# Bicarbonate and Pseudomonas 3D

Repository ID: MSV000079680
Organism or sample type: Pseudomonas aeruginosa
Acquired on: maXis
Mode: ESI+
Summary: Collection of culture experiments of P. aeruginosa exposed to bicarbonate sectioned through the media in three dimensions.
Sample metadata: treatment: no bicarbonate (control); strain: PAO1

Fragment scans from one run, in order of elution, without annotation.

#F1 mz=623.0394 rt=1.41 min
- high [> 30 %]: 145.0168 147.0538 168.0040 314.6728 332.2204 405.1885 480.8029 539.9990 541.0095 558.0184

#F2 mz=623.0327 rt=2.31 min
- high [> 30 %]: 101.0014 209.1094 323.1318 335.1728 372.0072 477.9745 525.9514 535.8027 558.0147 623.0252

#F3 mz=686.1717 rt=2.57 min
- high [> 30 %]: 476.0928 477.1013 478.0928
- mid [5–30 %]: 181.0556 333.3951 461.0708 474.1011 476.0504 521.1975 642.3919

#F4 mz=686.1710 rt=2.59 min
- high [> 30 %]: 476.0945 477.0989
- mid [5–30 %]: 189.0918 196.1095 331.2135 361.1601 461.0621 462.0774 474.1023 478.0961

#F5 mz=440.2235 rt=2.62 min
- high [> 30 %]: 233.0694
- mid [5–30 %]: 102.0569 116.0789 131.0600 155.0836 159.0880 189.0893 228.1622 232.1397 330.1584

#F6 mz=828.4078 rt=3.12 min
- high [> 30 %]: 488.1999
- mid [5–30 %]: 133.0588 213.0871 242.1495 244.0891 276.1243 489.2036 587.2683 682.3476 828.4163

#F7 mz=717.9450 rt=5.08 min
- high [> 30 %]: 412.2857 430.2957 448.3033 466.3175 488.2966 504.2622
- mid [5–30 %]: 413.2910 485.2893 485.7850 522.2670

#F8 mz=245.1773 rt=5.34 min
- high [> 30 %]: 159.0686 184.0759 185.0802
- mid [5–30 %]: 124.0858 160.0807 169.0849 172.0727 173.0803 200.1099 242.1531

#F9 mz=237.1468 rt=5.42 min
- high [> 30 %]: 193.0775 194.0827
- mid [5–30 %]: 93.0707 120.0877 132.9739 135.8708 168.0860 171.0709 180.0714 195.0911

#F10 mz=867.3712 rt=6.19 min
- high [> 30 %]: 453.1681
- mid [5–30 %]: 164.9254 436.0811 437.1910 453.2378 454.1673 455.1657
- low [≤ 5 %]: 192.0033 451.1398 530.8949

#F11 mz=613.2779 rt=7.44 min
- high [> 30 %]: 335.1266
- mid [5–30 %]: 86.0662 245.0806 301.1423 313.2225 333.2381 335.2170 335.2513 336.1347 336.2021

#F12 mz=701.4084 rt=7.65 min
- high [> 30 %]: 409.2935 555.3499 701.4102
- mid [5–30 %]: 116.0788 133.0836 135.0836 315.0990 333.1157 334.2523 503.2386

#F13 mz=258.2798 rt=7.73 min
- high [> 30 %]: 175.0624
- mid [5–30 %]: 103.0574 145.0552 146.0602 147.0676 176.0992 178.9277 186.1001 189.0840 256.3001

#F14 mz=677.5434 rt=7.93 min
- high [> 30 %]: 349.2302 350.2700 351.2726
- mid [5–30 %]: 138.9020 304.2594 305.2688 321.2450 347.2552 348.2580 379.2085

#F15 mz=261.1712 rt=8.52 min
- high [> 30 %]: 146.0601 147.0682 175.0633 176.0653
- mid [5–30 %]: 119.0683 121.0831 156.9458 161.0639 187.0556 188.0722

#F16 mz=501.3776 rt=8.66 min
- high [> 30 %]: 501.3798
- mid [5–30 %]: 101.0674 121.0987 150.0996 177.0159 190.0256 197.0800 231.0772 283.1563 424.2377

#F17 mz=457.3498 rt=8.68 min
- high [> 30 %]: 457.3514
- mid [5–30 %]: 85.0698 111.1155 120.0815 151.0729 166.0903 201.0878 219.0733 343.2182 454.4995

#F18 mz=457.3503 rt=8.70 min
- high [> 30 %]: 457.3497
- mid [5–30 %]: 119.0792 169.1241 175.0930 203.1788 235.0533 291.2235 298.1984 331.1888 385.2072

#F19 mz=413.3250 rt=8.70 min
- high [> 30 %]: 413.3227
- mid [5–30 %]: 83.0830 97.0690 137.0924 145.0982 158.9770 193.0984 206.1619 331.3045 369.2862

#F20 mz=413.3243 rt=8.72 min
- high [> 30 %]: 413.3204
- mid [5–30 %]: 107.0896 120.0835 121.0963 149.0443 178.0592 179.1803 184.8872 229.0368 319.1989

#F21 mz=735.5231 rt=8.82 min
- high [> 30 %]: 184.0741 591.5386 735.5240
- mid [5–30 %]: 419.3202 421.3315 499.5682 504.3110 592.5298 593.5475 733.6041

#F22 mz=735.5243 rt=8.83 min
- high [> 30 %]: 735.5229
- mid [5–30 %]: 107.0813 184.0724 185.0788 309.2975 383.2783 415.2437 591.5361 637.2990 733.5817

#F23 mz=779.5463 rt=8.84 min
- high [> 30 %]: 779.5496
- mid [5–30 %]: 142.9464 184.0746 257.1407 292.1943 301.1368 315.2548 335.2416 387.2579 451.2699

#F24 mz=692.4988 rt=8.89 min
- high [> 30 %]: 692.5010
- mid [5–30 %]: 95.0855 121.0614 256.2715 301.1508 303.1237 335.2612 340.1769 349.2704 353.2603

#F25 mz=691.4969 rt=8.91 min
- high [> 30 %]: 691.4991
- mid [5–30 %]: 95.0914 184.0733 212.1472 245.1183 343.2563 381.2307
- low [≤ 5 %]: 249.1839 307.2492 406.2821

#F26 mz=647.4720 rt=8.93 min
- high [> 30 %]: 647.4707
- mid [5–30 %]: 135.0867 170.2040 320.2714 334.2807 351.2527 361.2670 409.2445 575.4597 645.4502

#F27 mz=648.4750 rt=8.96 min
- high [> 30 %]: 96.9242 208.1076 239.2350 296.1496 377.2805 405.3933 469.1709 492.1808 583.9883 648.4736

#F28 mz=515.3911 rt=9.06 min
- high [> 30 %]: 515.3932
- mid [5–30 %]: 107.0854 122.0716 147.0851 292.1909 327.1422 343.2189 354.8571 375.2882 429.1518

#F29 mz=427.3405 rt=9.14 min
- high [> 30 %]: 427.3404
- mid [5–30 %]: 132.0563 184.0690 190.1678 199.8940 229.1210 324.3247 325.3321 326.3044 425.4402

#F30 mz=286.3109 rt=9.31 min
- high [> 30 %]: 175.0624 186.0566
- mid [5–30 %]: 109.1003 118.0704 135.0818 148.0871 157.0727 158.9668 202.0897 208.1185
